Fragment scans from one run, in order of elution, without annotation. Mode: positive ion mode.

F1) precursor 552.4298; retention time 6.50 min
        mz       Int.
=====================
   95.0429         12
  107.0443         10
  109.0605         10
  119.0474         17
  121.0636         21
  131.0511          7
  133.0656         24
  137.0985         10
  142.9047        100
  145.0671         14
  147.0832         19
  149.0998         10
  155.0549          7
  157.0687         24
  159.0844         15
  161.1005         11
  163.1183         10
  169.0697          9
  171.0872         12
  173.1012          8
  175.1180         17
  177.1357         13
  183.0898         10
  185.1054         12
  187.1190         10
  189.1338          9
  195.0893          9
  197.1061          9
  199.1219          9
  205.1338          7
  209.1096         10
  211.1239          7
  223.1231          9
  267.1930          7
  363.1583          7
  550.6278         20

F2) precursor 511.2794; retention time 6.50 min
        mz       Int.
=====================
  102.0871          4
  121.0623          7
  123.0027          6
  123.0457          5
  123.0806          6
  124.0490         18
  133.0645          3
  135.0821          7
  137.0572          6
  139.0387          3
  142.9045        100
  155.0745          4
  160.9194          8
  163.0766          4
  193.0949          4
  195.0694          3
  219.1135          4
  314.2614          4
  339.2794          4
  463.2575          4
  509.2533         16

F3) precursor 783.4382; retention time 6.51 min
        mz       Int.
=====================
  122.0587         43
  123.0431          4
  123.0598          5
  124.0493         42
  125.0527          3
  184.0457         12
  194.9738          3
  230.9688          5
  285.2245          5
  307.2118          6
  311.2433          5
  325.2196         10
  326.2230          2
  329.1974          3
  347.2075         12
  439.2003          3
  495.2590         26
  496.2635          6
  551.2457          7
  551.3271         26
  552.2601          2
  552.3270          7
  555.4021         11
  556.4067          4
  557.4156        100
  558.4178         37
  559.4221          8
  573.2354          4
  574.2387          2
  595.4745          7
  607.3914         26
  608.3955          6
  663.4529         16
  664.4563          7
  781.4378          4
  783.4394         13

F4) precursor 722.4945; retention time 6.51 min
        mz       Int.
=====================
  101.0157          1
  191.1156          1
  219.0816          1
  255.1060          1
  265.1223          2
  383.1284          3
  439.1942         20
  440.1994          4
  495.1662          2
  495.2613         79
  496.2662         23
  497.2647          2
  507.7491          1
  551.3259        100
  552.3300         32
  553.3275          5
  607.2722          1
  607.3913         86
  607.6544          1
  608.3944         37
  609.3958          3
  663.4542         46
  664.4566         26
  665.4602          3
  685.4398          8
  686.4414          2

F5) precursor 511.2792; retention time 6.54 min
        mz       Int.
=====================
   81.0228          7
   97.0228          6
  109.0208          5
  109.0599          4
  111.0439          5
  122.0593          5
  123.0419          8
  124.0498         15
  127.0874          4
  133.0647          5
  137.1021          4
  142.9049        100
  143.0734          5
  149.0619          4
  175.1157          4
  308.1393          5
  509.2487         12
  509.3220          4

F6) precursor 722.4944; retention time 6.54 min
        mz       Int.
=====================
  107.0415          1
  123.0791          1
  137.0649          1
  155.0300          1
  184.0464          3
  207.0974          1
  383.1281          2
  439.1972         17
  440.1962          5
  495.2601         74
  496.2653         25
  497.2659          5
  498.2855          1
  547.4664          1
  551.3268        100
  552.3286         37
  553.3315          9
  554.3318          1
  607.3904         80
  608.3934         26
  609.3992          9
  645.4862          1
  663.4542         38
  664.4576         18
  665.4584          3
  685.4399         11
  686.4454          2

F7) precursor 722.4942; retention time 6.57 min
        mz       Int.
=====================
  101.0182          1
  165.0609          2
  184.0443          2
  307.0978          1
  383.1309          2
  439.1949         23
  440.1967          7
  441.1989          1
  494.2833          1
  495.2614         93
  496.2640         35
  497.2687          6
  551.3259        100
  552.2348          1
  552.3289         29
  553.3401          6
  607.3896         78
  608.3939         32
  609.3986          9
  663.4551         55
  664.4606         28
  665.4583          5
  666.4684          1
  685.4387         13
  686.4446          2

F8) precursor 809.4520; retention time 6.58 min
        mz       Int.
=====================
  124.0483          2
  184.0447         10
  185.0487          3
  194.9768          1
  248.9792          2
  299.1758          1
  325.2241          6
  326.2237          1
  341.0356          2
  345.1901          3
  347.2057          4
  351.2422          3
  352.2390          1
  373.2225          3
  547.4679          2
  551.2423          4
  559.2499          1
  571.2233          2
  573.2340          2
  577.2137          1
  577.2748          2
  579.2789          1
  581.4144          4
  582.4228          2
  583.4318        100
  584.4373         40
  585.4362          7
  586.4431          2
  599.2432          2
  625.4373          1
  626.4421          1
  805.4177          2
  806.4238          8
  807.4300          4
  807.5141          1
  809.4517         17

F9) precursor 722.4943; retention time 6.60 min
        mz       Int.
=====================
  363.1651          1
  383.1318          2
  439.1965         14
  440.2005          4
  495.2614         82
  496.2641         23
  497.2654          3
  551.3260        100
  552.3297         37
  553.3319          6
  607.3914         82
  608.3941         34
  609.3987          7
  663.4557         45
  664.4584         22
  665.4629          5
  685.4387         14
  686.4377          3

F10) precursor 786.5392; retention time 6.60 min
        mz       Int.
=====================
  122.0589         72
  123.0601          5
  124.0495        100
  125.0251          1
  125.0538          5
  184.0459          3
  194.9761         26
  259.1883          1
  311.2431          3
  313.2588          1
  325.2216          2
  347.2074          2
  439.1947          4
  495.2607         29
  496.2686          8
  497.2708          2
  551.2474          1
  551.3265         39
  552.3274         13
  553.3408          3
  557.4155         25
  558.4184         11
  559.4299          2
  573.2272          1
  595.4740          3
  596.4781          2
  607.3896         36
  608.3953         19
  609.3995          3
  617.4490          6
  618.4583          2
  663.4550         25
  664.4572         12
  665.4636          3
  783.4369          3
  784.4418          1

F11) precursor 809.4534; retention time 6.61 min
        mz       Int.
=====================
  144.0140          2
  145.0989          2
  146.1203          3
  184.0455          8
  248.9837          2
  285.2275          1
  307.2127          2
  313.2582          3
  325.2176          2
  327.1765          1
  329.1918          2
  341.0405          3
  345.1915          2
  346.1930          1
  347.2037          2
  351.2340          2
  353.2498          3
  373.2230          4
  511.2369          1
  551.2434          3
  555.2205          1
  571.2099          2
  572.2151          2
  577.2766          2
  579.2740          2
  581.4221          2
  583.4328        100
  584.4351         44
  585.4387          8
  599.2405          1
  607.3909          2
  608.3850          2
  711.4805          1
  806.4199          6
  807.4240          4
  809.4540         13

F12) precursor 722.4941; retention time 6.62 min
        mz       Int.
=====================
  383.1295          2
  439.1961         13
  440.1996          4
  495.2615         83
  496.2647         24
  497.2665          5
  551.3262        100
  552.3297         39
  553.3326          7
  607.3905         87
  608.3944         37
  609.3965          8
  663.4549         51
  664.4598         25
  665.4637          6
  685.4377         21
  686.4404          4

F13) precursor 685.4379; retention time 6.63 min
        mz       Int.
=====================
  683.4457          1
  685.4376        100

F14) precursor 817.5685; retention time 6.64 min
        mz       Int.
=====================
  152.0750          3
  153.1056          9
  154.0967          2
  156.1036          2
  158.0872          3
  158.1227          3
  194.9764          2
  215.1488          1
  223.1059          1
  285.2238          3
  340.0389          1
  439.1830          1
  451.2113          2
  465.2195          9
  466.2280         13
  467.2328          4
  478.2607          2
  494.2662          3
  495.2580          2
  517.4202          2
  519.2319          4
  519.4412          2
  520.2344          2
  537.2460         17
  538.1037          2
  538.2551         55
  539.2620         60
  539.4955          1
  540.2651         24
  541.2718          4
  551.3237          3
  607.3881          2
  609.3995          1
  777.4199          1
  781.4222          1
  817.5663        100

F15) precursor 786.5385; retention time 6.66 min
        mz       Int.
=====================
  122.0586        100
  123.0627          9
  124.0495         87
  125.0536          7
  127.0846          2
  184.0454          1
  194.9767         15
  311.2418          2
  347.2016          1
  439.1971          4
  440.1984          2
  495.2599         29
  496.2624         10
  551.2480          1
  551.3253         34
  552.3320         16
  553.3311          2
  557.4143         10
  558.4200          5
  559.4307          2
  595.4677          2
  596.4762          1
  607.3903         40
  608.3935         18
  609.4031          4
  617.4531          5
  618.4554          2
  663.4544         25
  664.4570         13
  665.4637          2
  783.4360          2
  784.4398          1

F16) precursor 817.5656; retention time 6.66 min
        mz       Int.
=====================
  152.0337          1
  153.1049          2
  158.1243          2
  233.1683          1
  257.2052          1
  285.2269          3
  305.0999          1
  307.2097          1
  421.2397          1
  422.2344          1
  451.2058          7
  452.2095          2
  465.2234         20
  466.2285         25
  467.2320          4
  475.2435          2
  478.2707          2
  479.2706          1
  493.2438          2
  494.2625          8
  495.2625          3
  501.2242          2
  519.2354          6
  520.2382          2
  522.2622          1
  523.2326          4
  537.2453         38
  538.2549         60
  539.2621         52
  540.2667         13
  541.2644          3
  565.1556          1
  607.1667          1
  815.0920          1
  815.5144          1
  817.5641        100

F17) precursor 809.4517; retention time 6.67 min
        mz       Int.
=====================
  109.0623          2
  123.0433          2
  144.0125          3
  146.1215          3
  184.0450          4
  230.9707          4
  285.2227          2
  327.1747          2
  329.1982          2
  341.0373          3
  345.1880          5
  347.2075          4
  351.2349          3
  353.2516          7
  373.2208          3
  547.4700          2
  551.2451          2
  571.2105          2
  577.2628          3
  579.2128          3
  579.2761          4
  580.2853          2
  581.4173          4
  583.4316        100
  584.4350         38
  585.4360         13
  586.4443          2
  587.4629          3
  625.4390          3
  626.4435          2
  663.4517          2
  805.4154          3
  805.5643          2
  806.4308          6
  807.4265          4
  809.4486         16

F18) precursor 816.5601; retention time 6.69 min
        mz       Int.
=====================
   95.0456          1
  153.1059          1
  194.9764          1
  285.2250          2
  313.2641          1
  422.2364          1
  451.2042          6
  452.2091          2
  465.2222         22
  466.2281         18
  467.2252          5
  468.2350          1
  475.2393          2
  476.2424          1
  478.2672          4
  479.2729          1
  493.2565          2
  494.2645          8
  495.2642          3
  501.2320          2
  511.2564          1
  519.2394          4
  520.2375          1
  522.2540          1
  523.2289          2
  524.2555          1
  537.2465         35
  538.2538         67
  538.3422          1
  539.2598         42
  540.2674          7
  541.2584          1
  587.4584          1
  802.5262          1
  813.4569          1
  816.5587        100

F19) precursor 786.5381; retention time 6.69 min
        mz       Int.
=====================
  122.0589        100
  123.0633          5
  124.0493         45
  125.0513          3
  184.0428          7
  192.9582          4
  194.9760         79
  231.1506          3
  248.9812          5
  307.2108          3
  311.2439          3
  312.2463          3
  313.2631          3
  325.2191          6
  427.1771          3
  439.1933          4
  487.2368          3
  495.2615         18
  496.2592          6
  551.3267         28
  552.3271         12
  553.3351          3
  557.4167         26
  558.4196         19
  559.4280         12
  573.2255          5
  575.2475          3
  595.4652          7
  596.4824          4
  607.3912         23
  608.3916         14
  617.4530         23
  618.4522          6
  663.4644         13
  664.4561          7
  783.4358          6

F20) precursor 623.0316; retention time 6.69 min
        mz       Int.
=====================
  245.9162          5
  269.9195          4
  274.9126          4
  289.9279          8
  291.9226          6
  292.9024          4
  331.9382         12
  333.9238          4
  349.9503          5
  351.9458          7
  352.9310          4
  353.9432          4
  354.9233          6
  373.9545          5
  393.9590         17
  413.9654         11
  415.9626         12
  455.9772         20
  457.9779          6
  475.9857         21
  477.9844         35
  478.9832          5
  540.0032         82
  541.0010         12
  558.0161         43
  559.0181          4
  621.4164          6
  623.0310        100

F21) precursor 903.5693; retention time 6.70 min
        mz       Int.
=====================
  520.2380         10
  531.2384          9
  547.2294         14
  563.2339          8
  565.2446         20
  567.2112         12
  575.2207         11
  576.2277          9
  583.2584         14
  591.2192          8
  591.2596         16
  592.2640         26
  593.2413         93
  594.2441         29
  595.2471         11
  596.2572          8
  597.2692         12
  606.2447          8
  607.2547         41
  608.2576          9
  609.2623         12
  623.2531         28
  624.2614         24
  625.2673        100
  626.2734         26
  627.2499         11
  861.5610         11
  870.5693         98
  871.5748         63
  872.5769         23
  873.5770          8
  874.5635         10
  875.5768          8
  885.5520          9
  886.5629         18
  903.5687         34

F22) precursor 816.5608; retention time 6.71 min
        mz       Int.
=====================
  159.0869          1
  185.1042          1
  194.9782          1
  211.1852          2
  285.2114          3
  300.9291          1
  421.2282          1
  451.2056          4
  452.2081          1
  465.2210         18
  466.2286         20
  467.2348          6
  475.2412          3
  478.2347          1
  478.2664          2
  479.2697          2
  493.2511          1
  494.2594          5
  495.2686          2
  496.2677          1
  501.2164          1
  502.2436          1
  511.2521          2
  519.2355          2
  520.2363          1
  537.2458         22
  538.2546         67
  539.2593         30
  540.2636         10
  541.2737          1
  587.4688          1
  816.5608        100

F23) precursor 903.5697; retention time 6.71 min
        mz       Int.
=====================
  519.1917          5
  519.2340         11
  520.2383         10
  531.2386          8
  533.2527          5
  547.2275         10
  548.2281          5
  548.2719         10
  563.2327          9
  565.2467         15
  566.2642          5
  575.2231         11
  581.2468          6
  583.2498          5
  591.2513         14
  592.2650         28
  593.2391        100
  594.2444         40
  595.2507         17
  597.2721          9
  607.2581         25
  608.2606         12
  609.2715          5
  623.2509         25
  624.2555         23
  625.2661         78
  626.2678         34
  627.2606          9
  628.2589          5
  870.5709         73
  871.5734         61
  872.5739         18
  885.5643          6
  886.5613         10
  901.5484          6
  903.5646         25

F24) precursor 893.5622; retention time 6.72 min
        mz       Int.
=====================
  538.2248          3
  539.2393        100
  540.2425         33
  541.2444          7
  542.2244          1
  555.2277          2
  583.2318          2
  614.2553          2
  615.2589         21
  616.2598         12
  617.2723          2
  893.5618         17

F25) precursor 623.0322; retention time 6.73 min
        mz       Int.
=====================
  125.9561          3
  245.9167          5
  269.9164          5
  274.9117          4
  289.9252          5
  290.9107          3
  291.9220          5
  309.9364          3
  331.9413          9
  333.9347          6
  349.9545          5
  351.9487          6
  391.9623          4
  393.9638         12
  395.9595          4
  413.9682         15
  415.9666          7
  455.9739         13
  457.9856          5
  475.9893         16
  477.9835         28
  540.0034         81
  541.0101          5
  558.0125         35
  559.0120          7
  621.4230          7
  623.0316        100

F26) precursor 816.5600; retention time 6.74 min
        mz       Int.
=====================
  121.0734          2
  153.1077          3
  184.0437          1
  194.9748          2
  211.1785          2
  285.2267          7
  286.2307          2
  421.2342          1
  451.2050          6
  465.2222         21
  466.2309         25
  467.2411          7
  475.2439          3
  478.2698          4
  493.2593          2
  494.2601         10
  495.2676          2
  511.2625          4
  519.2325          4
  537.2465         29
  538.2524         66
  539.2585         36
  540.2620          9
  606.3291          2
  813.5005          1
  816.5614        100

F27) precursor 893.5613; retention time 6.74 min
        mz       Int.
=====================
  538.2280          1
  539.2383        100
  540.2422         38
  541.2440          6
  542.2302          2
  543.2401          1
  555.2259          1
  583.2354          2
  584.2324          1
  611.2488          2
  612.2686          1
  614.2554          3
  615.2555         23
  616.2610         10
  617.2617          2
  891.5306          1
  893.5635         18

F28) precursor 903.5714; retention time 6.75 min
        mz       Int.
=====================
  519.2350         12
  520.2411         14
  531.2366          8
  547.2302          9
  548.2377          6
  563.2308          9
  565.2464         16
  566.2435          9
  567.2130          7
  575.2343          8
  580.2581          8
  581.2432          7
  591.2579         12
  592.2556         18
  593.2367        100
  594.2419         37
  595.2469         14
  597.2719          6
  606.2468         10
  607.2570         44
  608.2612         19
  609.2579          7
  623.2498         34
  624.2529         21
  625.2657         87
  626.2711         33
  627.2668         10
  629.2337          7
  870.5723         97
  871.5795         56
  872.5832         16
  873.5670         10
  885.5541         11
  886.5544          7
  901.5590         11
  903.5716         31

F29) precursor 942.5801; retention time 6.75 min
        mz       Int.
=====================
  519.2345         20
  520.2421         20
  521.2448          7
  531.2410         14
  532.2385          4
  533.2379          8
  535.2366          4
  548.2468          7
  548.2760          8
  565.2388          5
  575.2217          4
  579.2551          6
  580.2488          5
  591.2562          5
  592.2656         26
  593.2651          7
  594.2466          5
  606.2465          6
  607.2499         37
  608.2597         32
  609.2742          6
  623.2534          6
  624.2546          7
  625.2595          4
  632.2489          5
  857.5261         18
  858.5344         10
  870.5707        100
  871.5735         62
  872.5742         16
  873.5673          7
  885.5475          6
  886.5682         63
  887.5690         32
  888.5718          8
  902.5406          5

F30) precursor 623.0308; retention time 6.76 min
        mz       Int.
=====================
  212.8886          5
  267.9225          7
  269.9153         10
  287.9324          5
  289.9276         11
  290.9089          5
  291.9231         10
  331.9397         16
  333.9373          7
  349.9551          6
  351.9479          9
  353.9406          5
  371.9503          6
  373.9584          5
  393.9584         18
  395.9626          6
  413.9666         15
  415.9639         13
  455.9790         23
  457.9774          8
  475.9855         28
  477.9839         36
  540.0031         98
  541.0029         18
  558.0148         34
  602.0198          5
  621.4211          6
  623.0331        100

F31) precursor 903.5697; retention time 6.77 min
        mz       Int.
=====================
  383.1167          6
  519.2286          7
  520.2398         10
  531.2348          7
  547.2303         13
  549.2531          7
  563.2241         10
  564.2345          7
  565.2444         10
  566.2434          8
  567.2169          5
  575.2194          7
  576.2307          6
  579.2587          6
  591.2271         15
  592.2659         28
  593.2384        100
  594.2418         29
  595.2474         16
  597.2680          6
  606.2502          7
  607.2524         31
  608.2541         15
  609.2583          6
  623.2479         28
  624.2541         18
  625.2654         62
  626.2704         32
  869.5450          4
  870.5720         78
  871.5744         39
  872.5757          9
  873.5658          6
  886.5671          6
  901.5568          8
  903.5658         24

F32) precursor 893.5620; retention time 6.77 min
        mz       Int.
=====================
  538.2321          2
  539.2388        100
  540.2424         39
  541.2435          7
  542.2206          2
  542.2600          1
  551.2286          2
  552.2292          2
  570.2620          2
  583.2280          3
  584.2391          1
  611.2520          4
  612.2433          4
  614.2518          4
  615.2578         17
  616.2603         10
  617.2506          1
  890.5571          2
  891.5646          1
  893.5605         18

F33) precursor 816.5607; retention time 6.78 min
        mz       Int.
=====================
   80.0065          3
  201.1350          3
  285.2243         13
  286.2297          6
  308.1317          3
  309.2323          4
  313.2507          4
  392.9896          3
  451.2033          3
  465.2243         26
  466.2286         24
  467.2368         11
  475.2466          4
  478.2704          6
  494.2550          8
  511.2509          6
  519.2239          6
  523.2354          3
  537.2459         33
  538.2523         66
  539.2601         38
  540.2652          6
  586.4642          3
  587.4545          5
  609.1874          4
  816.5618        100

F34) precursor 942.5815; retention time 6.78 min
        mz       Int.
=====================
  459.2136          6
  492.2492          5
  519.2396         15
  520.2410         13
  521.2421          5
  531.2363         10
  532.2385         11
  533.2491          9
  535.2263          5
  536.9171          6
  547.2413         12
  548.2689          5
  575.2313          9
  576.2248          6
  580.2632          6
  591.2643          8
  592.2676         20
  593.2802          5
  606.2499          7
  607.2569         34
  608.2596         33
  609.2650         14
  623.2510         13
  624.2484          7
  625.2648          6
  664.2866          7
  857.5398          8
  858.4550          6
  859.5418          7
  870.5732        100
  871.5704         74
  872.5803         22
  873.5776          8
  886.5724         34
  887.5687         25
  888.5773         12

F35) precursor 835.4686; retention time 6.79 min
        mz       Int.
=====================
  173.0509          2
  184.0449          7
  230.9740          2
  248.9840          4
  285.2265          4
  293.1333          2
  299.2385          2
  325.1946          5
  326.2170          3
  399.2397         10
  551.2424          6
  583.2550          2
  584.2490          2
  607.2528          2
  609.4467        100
  610.4507         39
  611.4603         10
  612.4538          4
  625.2644          7
  831.4312          5
  832.4369          7
  833.4471          8
  835.4700         13

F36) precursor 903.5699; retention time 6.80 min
        mz       Int.
=====================
  383.1123         11
  519.1928          7
  520.2430         12
  531.2346         10
  547.2275         13
  548.2322         11
  549.2535         12
  563.2269         16
  564.2358         14
  565.2335         11
  566.2461         10
  567.2123          8
  575.2245         13
  581.2540         10
  591.2294         20
  592.2705         20
  593.2394        100
  594.2404         47
  595.2524         11
  597.2642          8
  606.2504         17
  607.2533         37
  608.2608         23
  623.2493         47
  624.2516         27
  625.2648         90
  626.2681         25
  627.2463          9
  629.2315         10
  870.5693        100
  871.5687         44
  872.5760         22
  873.5806          7
  886.5524         12
  901.5504         16
  903.5751         28

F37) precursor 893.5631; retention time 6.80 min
        mz       Int.
=====================
  538.2344          2
  539.2380        100
  540.2414         41
  541.2423          6
  542.2347          2
  551.2191          2
  552.2371          1
  570.2692          1
  583.2340          3
  584.2321          1
  611.2464          3
  614.2513          5
  615.2601         25
  616.2605          8
  617.2607          2
  889.5610          1
  890.5577          3
  893.5635         23

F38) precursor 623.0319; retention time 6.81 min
        mz       Int.
=====================
  125.9546          4
  287.9319          4
  289.9208          4
  290.9076          5
  329.9430          3
  331.9413         11
  351.9511          4
  393.9603         19
  395.9574          4
  413.9671         11
  415.9612         10
  455.9797         16
  457.9746          6
  475.9875         20
  477.9825         28
  478.9770          4
  540.0029         70
  541.0015         12
  558.0140         27
  559.0230          4
  623.0317        100

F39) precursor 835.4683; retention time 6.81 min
        mz       Int.
=====================
  170.1206          2
  184.0447          2
  215.1577          2
  230.9724          3
  283.2529          2
  285.2238          4
  325.2043          7
  326.2185          1
  329.0115          1
  341.0403          2
  345.1919          2
  381.2300          2
  399.2402         11
  400.2421          5
  535.2320          1
  537.2728          1
  551.2497          5
  575.1757          3
  579.2091          2
  581.2399          2
  604.2311          2
  609.4497        100
  610.4515         39
  611.4548         12
  612.4671          2
  613.4627          1
  625.2735          3
  626.2735          2
  651.4498          2
  831.4265          2
  832.4376         10
  833.4404          8
  833.5724          2
  835.4675         13

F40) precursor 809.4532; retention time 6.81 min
        mz       Int.
=====================
  184.0464          7
  185.0475          3
  198.9521          4
  215.1553          2
  248.9849          3
  270.9633          2
  285.2239          6
  325.2153          6
  345.1916          6
  346.1971          5
  349.2004          2
  351.2353          6
  352.2433          2
  353.2530          7
  373.2228          4
  511.2384          3
  534.2523          2
  551.2580          3
  555.2148          8
  556.2189          4
  577.2629          4
  579.2162          5
  579.2937          3
  580.2163          2
  582.4156          2
  583.3663          4
  583.4327        100
  584.4354         26
  585.4457         21
  586.4503          5
  587.4636          2
  805.4176          2
  806.4467          4
  806.5615          3
  807.4337         48
  809.4504         27

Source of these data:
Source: Pseudo-nitzschia multistriata
Mass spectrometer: impact HD
Study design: and exo-metabolomes of different Pseudo-nitzschia multistriata diatom strains were profiled by LC-MS/MS. Cell pellets (endometabolome) and culture medium extracts (exometabolome) from many strains were analysed, together with medium blanks and QC runs.
This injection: material: cells (endometabolome)
Dataset: Pseudo-nitzschia multistriata
